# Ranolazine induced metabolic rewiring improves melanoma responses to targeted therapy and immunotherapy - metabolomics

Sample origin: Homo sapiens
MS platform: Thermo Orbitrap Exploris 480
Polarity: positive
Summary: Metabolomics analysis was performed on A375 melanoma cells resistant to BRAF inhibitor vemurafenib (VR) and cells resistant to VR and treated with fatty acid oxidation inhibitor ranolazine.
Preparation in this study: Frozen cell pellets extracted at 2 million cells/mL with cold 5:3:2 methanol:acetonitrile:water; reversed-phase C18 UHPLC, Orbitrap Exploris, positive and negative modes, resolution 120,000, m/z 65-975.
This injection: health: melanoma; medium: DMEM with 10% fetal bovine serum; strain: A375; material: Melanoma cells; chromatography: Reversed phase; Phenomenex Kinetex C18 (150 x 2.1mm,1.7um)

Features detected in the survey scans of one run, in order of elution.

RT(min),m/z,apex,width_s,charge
2.36,753.524,4.5e4,2,-
2.36,313.237,3.9e4,3,-
2.36,188.000,1.8e5,2,-
2.36,357.300,1.8e5,2,1
2.36,397.292,1.7e5,2,-
2.36,206.101,1.7e5,2,-
2.36,71.060,5.2e4,3,-
2.36,117.102,4.1e4,5,-
2.36,156.150,4.0e4,3,-
2.37,330.264,9.9e4,3,-
2.37,375.311,6.1e4,5,-
2.37,413.266,5.5e4,7,-
2.37,335.219,1.2e5,2,-
2.37,343.154,7.7e4,2,-
2.37,193.145,4.3e4,3,-
2.38,365.136,2.3e5,2,1
2.38,282.676,1.4e5,4,1
2.38,163.075,1.0e5,1,-
2.38,313.143,6.1e4,1,-
2.38,573.907,4.1e4,3,-
2.38,111.522,1.8e5,16,-
2.38,619.361,1.2e5,5,1
2.38,571.429,1.2e5,4,2
2.38,414.307,5.0e4,2,-
2.38,355.284,6.9e5,2,1
2.38,262.163,5.1e5,4,2
2.38,431.179,8.6e4,3,-
2.38,261.166,6.5e4,3,-
2.38,600.926,6.4e4,4,2
2.38,666.552,4.9e4,3,-
2.38,136.022,4.8e4,12,-
2.39,660.490,2.5e5,1,1
2.39,90.008,1.9e5,6,-
2.39,665.445,8.1e4,1,-
2.39,640.421,4.3e4,9,-
2.39,283.178,4.2e4,4,-
2.39,327.253,3.9e4,2,-
2.39,421.233,6.1e5,2,1
2.39,176.106,1.4e5,2,-
2.39,197.103,6.4e4,4,-
2.40,95.061,3.9e5,1,-
2.40,616.463,3.7e5,2,1
2.40,530.288,2.2e5,2,1
2.40,161.082,2.1e5,4,-
2.40,100.063,2.0e5,6,-
2.40,160.074,1.1e5,4,-
2.40,152.082,1.1e5,4,-
2.40,175.098,1.1e5,3,-
2.40,306.264,8.4e4,2,-
2.40,621.419,7.8e4,1,-
2.40,200.093,7.5e4,3,-
2.40,188.093,5.2e4,3,-
2.40,176.093,4.6e4,9,-
2.40,383.204,9.6e4,2,-
2.40,444.332,4.2e4,1,-
2.40,358.303,4.2e4,2,-
2.40,84.044,3.9e4,6,-
2.41,572.437,6.0e5,2,1
2.41,549.416,1.4e5,3,2
2.41,300.290,5.9e4,5,-
2.41,533.366,1.9e5,1,-
2.41,680.480,1.8e5,12,-
2.41,577.392,1.5e5,2,1
2.41,663.454,1.3e5,12,-
2.41,676.547,4.2e4,2,-
2.42,179.093,4.6e5,2,-
2.42,202.109,1.7e5,5,-
2.42,177.113,1.4e5,6,-
2.42,227.410,1.2e5,2,-
2.42,174.090,9.6e4,3,-
2.42,178.109,8.8e4,5,-
2.42,206.140,7.5e4,11,-
2.42,177.077,6.3e4,3,-
2.42,410.732,6.0e4,18,-
2.42,551.894,5.5e4,1,-
2.42,484.384,7.8e5,2,1
2.42,149.023,5.7e5,1,1
2.42,489.340,1.7e5,2,1
2.42,205.086,1.5e5,2,-
2.42,344.215,5.5e4,3,-
2.42,397.283,5.2e4,2,-
2.43,208.069,1.1e5,2,-
2.43,179.129,9.8e4,6,-
2.43,141.066,4.2e4,17,-
2.43,128.118,8.8e5,2,-
2.43,440.358,7.8e5,2,1
2.43,126.103,6.6e5,2,-
2.43,111.092,5.5e5,1,-
2.43,153.113,4.5e5,3,-
2.43,112.087,4.4e5,1,-
2.43,445.314,2.7e5,2,1
2.43,99.092,2.3e5,2,-
2.43,167.129,2.3e5,3,-
2.43,136.087,2.0e5,2,-
2.43,72.081,1.4e5,2,-
2.43,150.103,9.3e4,3,-
2.43,166.134,7.2e4,9,-
2.43,258.243,6.7e4,4,-
2.43,269.248,5.0e4,2,-
2.43,396.332,8.2e5,1,1
